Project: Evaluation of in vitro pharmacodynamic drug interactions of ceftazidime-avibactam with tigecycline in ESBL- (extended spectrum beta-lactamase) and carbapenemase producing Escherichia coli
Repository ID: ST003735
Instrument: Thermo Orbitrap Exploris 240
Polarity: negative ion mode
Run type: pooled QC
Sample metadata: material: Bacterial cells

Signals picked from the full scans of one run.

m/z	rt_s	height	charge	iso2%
330.0695	264	1.7e5	1	-
146.9662	264	4.8e5	-	-
164.0720	264	3.3e5	-	-
85.0296	265	1.4e5	-	-
61.0182	266	2.1e6	-	-
137.1047	266	1.2e6	-	-
172.8304	266	2.4e5	-	-
130.0875	267	3.6e5	-	-
171.0679	268	1.2e5	-	-
173.0834	268	1.1e5	-	-
186.0787	268	1.0e5	-	-
157.0522	268	9.4e4	-	-
159.0679	268	8.0e4	-	-
137.1047	269	1.4e6	-	-
65.0146	269	3.9e5	-	-
107.0365	269	1.1e5	-	-
169.0888	269	1.3e5	-	-
261.1246	270	3.9e5	1	-
155.0020	271	3.9e5	-	-
136.8633	271	1.9e5	-	-
137.1047	272	1.6e6	-	-
168.8365	272	4.8e5	-	-
130.0875	272	4.5e5	-	-
241.1196	272	1.6e5	1	-
168.8365	273	5.7e5	-	-
65.0146	274	3.9e5	-	-
61.0183	275	2.1e6	-	-
259.0760	275	1.3e5	1	-
137.1047	276	1.9e6	-	-
182.9217	277	1.2e5	-	-
180.9238	277	3.0e5	-	-
136.8634	277	2.3e5	-	-
137.1047	279	2.1e6	-	-
61.0182	279	2.0e6	-	-
130.0875	279	5.4e5	-	-
155.0020	279	2.9e5	-	-
174.8273	280	9.8e4	-	-
168.8365	281	7.4e5	-	-
170.8335	281	1.2e6	1	50
174.8292	281	2.4e5	-	-
